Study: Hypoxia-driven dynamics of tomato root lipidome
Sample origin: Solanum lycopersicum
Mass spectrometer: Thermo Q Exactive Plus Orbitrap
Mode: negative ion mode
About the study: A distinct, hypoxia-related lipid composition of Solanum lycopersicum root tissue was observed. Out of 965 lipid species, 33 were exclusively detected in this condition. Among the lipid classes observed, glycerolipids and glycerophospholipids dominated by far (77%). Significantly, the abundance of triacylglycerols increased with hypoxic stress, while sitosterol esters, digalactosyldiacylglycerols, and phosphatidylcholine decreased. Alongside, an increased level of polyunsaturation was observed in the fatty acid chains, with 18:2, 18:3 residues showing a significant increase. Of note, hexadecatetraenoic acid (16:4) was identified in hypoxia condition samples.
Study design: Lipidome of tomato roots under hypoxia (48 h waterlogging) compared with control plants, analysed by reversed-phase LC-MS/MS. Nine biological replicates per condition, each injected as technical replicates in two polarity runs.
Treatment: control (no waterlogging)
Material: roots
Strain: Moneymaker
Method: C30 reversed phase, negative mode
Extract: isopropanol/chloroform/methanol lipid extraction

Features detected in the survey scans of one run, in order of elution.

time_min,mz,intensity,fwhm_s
30.66,201.8013,2.0e5,95
30.66,179.8395,1.4e5,94
30.68,112.9454,2.2e5,16
30.70,112.9803,2.0e5,21
30.74,113.0226,2.3e5,10
30.74,112.9804,2.0e5,18
30.74,160.8408,5.9e4,85
30.79,239.7600,5.7e4,79
30.88,112.9462,1.8e5,6
30.88,228.9822,6.0e4,334
30.90,117.9349,3.0e5,42
30.90,116.9197,2.9e5,7
30.90,113.0229,2.4e5,8
30.90,299.9190,1.5e5,235
30.90,243.7550,6.0e4,97
30.98,112.9450,2.0e5,10
30.98,367.9063,6.1e4,127
31.01,112.9807,1.7e5,9
31.01,212.8453,9.6e4,34
31.05,112.9801,2.2e5,21
31.05,122.0233,6.9e4,799
31.08,112.9917,5.9e4,47
31.15,117.0179,1.1e5,798
31.24,112.9800,2.4e5,12
31.27,113.0237,1.8e5,10
31.39,116.9194,3.5e5,32
31.42,277.8211,9.2e4,113
31.47,323.8112,5.6e4,114
31.49,273.8272,3.0e5,114
31.49,275.8241,2.7e5,122
31.52,319.8170,1.7e5,133
31.54,112.9803,2.4e5,32
31.56,323.0472,5.5e4,436
31.61,116.9195,3.7e5,82
31.63,286.8653,2.8e5,363
31.63,100.9245,1.3e5,163
31.63,205.8391,7.1e4,51
31.63,256.8749,6.2e4,91
31.66,288.8648,4.4e5,456
31.66,287.8661,4.3e5,398
31.66,284.8670,4.1e5,333
31.66,289.8662,2.5e5,360
31.66,292.8678,2.5e5,364
31.66,194.0815,2.0e5,681
31.66,113.0239,1.9e5,11
31.66,232.9863,1.5e5,322
31.66,333.8559,1.2e5,53
31.66,212.8453,8.5e4,97
31.66,368.9614,7.1e4,420
31.69,100.9446,1.1e5,267
31.69,334.8546,1.1e5,290
31.74,112.9805,2.5e5,27
31.74,112.9455,2.2e5,21
31.74,258.8756,8.9e4,173
31.74,190.9997,5.6e4,77
31.80,112.9802,2.4e5,17
31.80,207.8361,5.6e4,85
31.82,113.0227,2.5e5,6
31.84,150.8884,8.3e4,74
31.88,113.0235,2.4e5,9
31.95,112.9459,2.3e5,13
31.99,113.0225,2.5e5,10
31.99,112.9805,2.5e5,17
32.02,252.8769,5.9e4,148
32.19,112.9461,1.9e5,9
32.24,112.9802,2.3e5,25
32.24,112.9450,2.3e5,20
32.24,139.0058,6.7e4,582
32.26,113.0220,1.7e5,4
32.33,112.9456,2.0e5,4
32.37,113.0224,2.2e5,6
32.42,117.9350,4.1e5,245
32.42,113.0240,1.7e5,5
32.44,527.8735,6.1e4,223
32.49,112.9803,2.3e5,33
32.54,112.9451,2.1e5,15
32.60,112.9455,2.1e5,4
32.64,113.0225,2.3e5,5
32.65,112.9805,2.2e5,26
32.72,112.9443,1.6e5,5
32.74,113.0232,2.5e5,10
32.81,145.9224,2.9e5,57
32.81,112.9458,2.2e5,13
32.85,112.9802,2.5e5,24
32.92,150.8884,7.2e4,35
32.94,113.0232,2.5e5,19
32.98,112.9804,2.3e5,21
33.09,112.9804,2.2e5,12
33.09,112.9446,2.1e5,5
33.16,113.0229,2.6e5,7
33.23,112.9453,2.3e5,14
33.26,112.9802,2.6e5,16
33.30,112.9893,1.9e5,21
33.34,113.0236,2.4e5,5
33.54,113.0225,2.7e5,10
33.54,112.9802,2.4e5,24
33.61,212.8452,5.8e4,4
33.64,113.0229,2.6e5,8
33.66,116.9195,3.5e5,14
33.68,112.9874,2.3e5,62
33.70,158.9898,1.0e5,345
33.73,112.9804,2.5e5,34
33.78,113.0227,2.5e5,10
33.83,150.8884,7.5e4,99
33.87,212.8452,5.5e4,131
33.88,113.0232,2.6e5,5
33.89,112.9802,2.5e5,11
33.89,112.9808,1.8e5,7
33.94,113.9248,1.6e5,60
33.96,103.0386,1.8e5,881
33.99,112.9449,2.4e5,11
34.00,112.9800,2.2e5,15
34.03,112.9462,1.6e5,3
34.07,112.9883,2.4e5,798
34.11,113.0225,2.4e5,11
34.11,459.8863,5.4e4,102
34.18,112.9459,2.1e5,3
34.22,113.0222,1.8e5,3
34.23,113.0238,2.0e5,6
34.24,112.9803,2.8e5,13
34.30,145.9224,2.9e5,111
34.34,113.0238,2.0e5,5
34.34,112.9463,1.9e5,13
34.38,113.0227,2.7e5,10
34.38,112.9440,1.1e5,11
34.41,112.9801,2.5e5,16
34.43,186.1128,7.2e4,980
34.43,112.9977,5.4e4,8
34.62,112.9450,2.5e5,8
34.64,112.9800,2.6e5,14
34.66,112.9716,5.4e4,4
34.68,112.9971,5.5e4,22
34.78,113.0227,2.6e5,14
34.78,112.9804,2.3e5,22
34.80,112.9904,8.7e4,18
34.82,116.9195,3.8e5,44
34.86,112.9804,2.3e5,14
34.88,112.9454,2.3e5,15
34.90,112.9469,7.4e4,7
34.93,113.0242,1.3e5,7
35.05,113.0232,2.6e5,11
35.08,112.9800,2.6e5,16
35.15,116.9195,3.8e5,40
35.15,150.8884,7.0e4,33
35.20,112.9456,2.2e5,5
35.22,113.0215,7.5e4,5
35.23,112.9802,2.2e5,18
35.27,117.9350,3.8e5,82
35.34,112.9803,2.5e5,24
35.37,113.0231,2.6e5,8
35.50,112.9444,2.1e5,6
35.53,113.0233,2.6e5,9
35.60,112.9444,1.7e5,3
35.62,134.8936,4.3e5,8
35.64,348.8857,7.8e4,410
35.68,113.0238,1.9e5,12
35.73,112.9453,2.4e5,13
35.78,112.9801,2.6e5,29
35.84,113.0234,2.2e5,4
35.86,134.8936,4.4e5,10
35.88,112.9449,2.2e5,6
35.88,113.0223,2.0e5,5
35.96,112.9804,2.8e5,24
36.09,158.8920,5.6e4,11
36.14,112.9803,2.3e5,9
36.14,112.9458,2.2e5,6
36.18,112.9449,2.3e5,24
36.20,112.9803,2.5e5,9
36.26,112.9802,2.4e5,10
36.34,113.0236,2.3e5,5
36.36,113.0225,2.7e5,4
36.36,156.9799,2.4e5,223
36.38,150.8884,7.1e4,59
36.38,158.8920,5.4e4,10
36.40,188.8871,7.8e4,81
36.46,113.0236,2.5e5,6
36.48,112.9802,2.5e5,18
36.51,113.0228,2.7e5,9
36.55,101.9323,1.1e5,171
36.61,113.0236,2.1e5,6
36.63,112.9800,2.6e5,13
36.63,112.9974,5.7e4,7
36.65,145.9224,2.9e5,20
36.66,112.9450,2.3e5,6
36.70,113.0225,2.5e5,7
36.77,116.9195,3.5e5,39
36.78,158.8921,6.1e4,11
36.79,150.8884,6.4e4,21
36.81,156.9799,2.2e5,46
36.81,164.8944,5.8e4,253
36.81,112.9976,5.5e4,10
36.83,112.9801,2.5e5,16
36.84,112.9455,2.4e5,11
36.84,520.9099,1.9e5,247
36.86,114.9884,1.8e5,797
36.86,100.9447,1.3e5,364
36.91,113.0228,2.6e5,5
36.98,113.0234,2.8e5,9
37.00,145.9224,3.0e5,35
37.01,112.9804,2.5e5,19
37.01,113.0221,2.3e5,6
37.01,112.9444,1.8e5,5
37.12,113.0224,2.6e5,5
37.14,112.9802,2.4e5,15
37.18,116.9195,3.7e5,65
37.19,134.8936,3.8e5,4
37.20,113.0235,2.4e5,6
37.23,112.9450,2.3e5,6
37.28,113.0227,2.6e5,4
37.28,112.9802,2.3e5,8
37.30,112.9462,1.8e5,9
37.34,150.8884,5.7e4,29
37.35,113.0232,2.6e5,7
37.38,156.9800,2.1e5,39
37.38,300.0676,9.9e4,463
37.38,188.8871,7.9e4,61
37.42,113.0223,2.2e5,5
37.50,112.9460,2.0e5,6
37.51,113.0237,2.1e5,8
37.52,112.9801,2.4e5,19
37.54,113.0227,2.6e5,16
37.54,158.9899,9.0e4,123
37.58,112.9449,2.2e5,3
37.58,113.0214,8.6e4,6
37.63,112.9802,2.4e5,9
37.65,112.9450,2.2e5,9
37.65,112.9808,2.0e5,6
37.73,158.8921,5.7e4,12
37.76,145.9224,2.6e5,22
37.82,112.9444,2.0e5,5
37.87,113.0226,2.6e5,5
37.89,112.9803,2.4e5,18
37.90,112.9457,2.2e5,13
37.91,150.8884,6.7e4,60
37.93,113.0235,2.2e5,3
37.97,113.0227,2.5e5,5
38.01,112.9802,2.4e5,24
38.02,112.9446,2.1e5,10
38.18,112.9458,2.3e5,17
38.21,112.9808,1.8e5,8
38.25,112.9802,2.5e5,12
38.28,113.0227,2.6e5,4
38.35,113.0227,2.5e5,9
38.35,112.9801,2.1e5,9
38.35,100.9446,1.1e5,4
38.35,225.0611,5.6e4,25
38.37,233.9302,4.3e5,11
38.37,113.9248,3.8e5,6
38.37,238.9319,3.1e5,9
38.37,162.8924,2.0e5,31
38.37,204.9397,1.8e5,29
38.37,235.9256,1.6e5,16
38.37,159.8928,1.5e5,18
38.37,160.8916,1.4e5,69
38.37,156.8937,1.3e5,47
38.37,202.9390,1.2e5,116
38.37,164.8944,8.8e4,19
38.37,249.9779,8.0e4,188
38.37,161.8929,7.7e4,26
38.37,200.9394,7.6e4,16
38.37,206.9419,6.6e4,30
38.40,234.9291,4.4e5,8
38.40,230.9312,4.0e5,9
38.40,100.9245,3.4e5,7
38.40,235.9306,2.6e5,8
38.40,232.9296,2.4e5,10
38.40,112.9445,1.8e5,14
38.40,176.9123,1.4e5,16
38.40,201.9401,1.3e5,13
38.40,452.9229,1.1e5,6
38.40,134.9204,1.0e5,6
38.40,198.9410,1.0e5,179
38.40,203.9402,6.8e4,22
38.42,128.9582,4.3e5,6
38.42,260.9162,3.5e5,6
38.42,261.9141,2.9e5,8
38.42,328.9038,2.0e5,6
38.42,329.9014,1.4e5,6
38.42,262.9116,1.2e5,6
38.42,397.8889,9.9e4,6
38.42,157.0107,8.4e4,9
38.42,127.0363,7.9e4,8
38.42,396.8911,7.5e4,7
38.42,215.0093,6.8e4,150
38.45,118.9255,3.9e5,25
38.45,235.0846,1.1e5,15
38.45,102.9305,1.0e5,14
38.45,226.9623,1.0e5,11
38.45,343.9947,1.0e5,6
38.45,160.9900,9.0e4,20
38.45,116.9306,8.4e4,18
38.45,128.9272,6.4e4,25
38.48,101.9323,4.1e5,57
38.48,131.9144,3.6e5,61
38.48,312.8363,3.1e5,8
38.48,101.9227,1.5e5,21
38.48,118.9350,1.5e5,22
38.48,280.8982,1.4e5,6
38.48,116.9314,9.7e4,24
38.48,328.8310,9.5e4,6
38.48,326.8882,9.3e4,6
38.48,115.9405,6.8e4,17
38.48,328.8101,6.7e4,8
38.50,221.8783,4.2e5,22
38.50,224.8797,4.1e5,23
38.50,218.8774,3.6e5,23
38.50,228.9053,2.7e5,13
38.50,190.8875,2.6e5,23
38.50,159.9778,2.5e5,40
38.50,187.8879,1.9e5,19
38.50,160.9726,1.9e5,37
38.50,188.8869,1.8e5,19
38.50,184.8889,1.6e5,19
38.50,189.8881,1.3e5,19
38.50,192.8896,1.1e5,19
38.50,186.8872,1.0e5,23
38.50,115.9236,9.9e4,36
38.50,236.0825,9.2e4,24
38.50,115.9227,7.7e4,34
38.53,274.8958,4.5e5,12
38.53,336.8555,4.5e5,12
38.53,156.9799,3.5e5,36
38.53,334.8546,3.5e5,10
38.53,333.8558,3.0e5,10
38.53,256.9062,2.9e5,19
38.53,330.8569,2.4e5,12
38.53,335.8559,2.3e5,10
38.53,242.9055,1.9e5,12
38.53,332.8549,1.6e5,10
38.53,198.8637,1.3e5,27
38.53,161.9175,1.2e5,19
38.53,275.8955,9.5e4,11
38.53,144.9158,8.9e4,16
38.53,158.8920,8.7e4,22
38.53,272.9011,6.6e4,10
38.53,158.9228,6.0e4,14
38.56,201.8583,2.9e5,28
38.56,244.8485,2.4e5,35
38.56,260.8989,1.8e5,18
38.56,228.8534,1.6e5,15
38.56,351.9070,1.1e5,15
38.56,144.9162,1.0e5,15
38.56,363.9436,1.0e5,39
38.56,115.9596,9.3e4,16
38.56,144.9784,8.7e4,30
38.56,116.9229,7.8e4,20
38.56,336.9123,7.5e4,38
38.56,202.8566,7.0e4,16
38.56,260.8435,6.0e4,18
38.58,130.9277,2.6e5,15
38.58,147.9200,2.2e5,37
38.58,216.8532,1.7e5,34
38.60,117.9177,4.3e5,25
38.60,417.8757,1.8e5,34
38.60,193.0376,7.8e4,19
38.60,246.8234,5.6e4,10
38.62,335.9122,3.1e5,47
38.62,148.9379,9.9e4,15
38.62,115.8779,8.4e4,10
38.62,116.8852,6.0e4,9
38.62,307.8808,5.7e4,14
38.62,379.9385,5.5e4,19
38.62,245.8486,5.5e4,37
38.65,115.9148,8.7e4,18
38.68,362.8755,5.6e4,48
38.73,144.8668,7.7e4,23
38.74,116.9237,6.0e4,22
38.76,418.8762,7.1e4,38
38.76,115.9151,8.7e4,17
38.78,115.8796,8.3e4,11
38.80,114.9327,3.6e5,2
38.80,101.9227,9.3e4,110
38.80,144.9162,9.1e4,12
38.82,144.9166,8.4e4,20
38.84,114.9327,3.8e5,4
38.84,100.9245,2.9e5,7
38.84,115.8781,8.2e4,3
38.84,144.8646,6.4e4,6
38.86,117.9177,3.8e5,10
38.86,148.9378,8.7e4,8
38.86,193.9308,8.5e4,32
38.93,115.8782,7.1e4,2
38.94,115.9152,7.1e4,9
38.94,128.9272,6.0e4,15
38.95,133.9223,4.3e5,3
38.96,100.9245,2.6e5,4
38.98,115.9233,7.0e4,13
38.98,117.0179,6.3e4,64
38.99,117.9177,3.3e5,8
38.99,130.9277,2.1e5,11
39.01,144.9789,7.0e4,22
39.05,115.8784,7.2e4,7
39.05,144.8650,6.6e4,7
39.06,115.9152,7.5e4,14
39.06,193.9307,5.7e4,3
39.08,144.9165,8.3e4,10
39.09,118.9245,3.3e5,4
39.13,193.9308,6.7e4,11
39.13,133.9223,4.7e5,7
39.13,117.9177,3.6e5,17
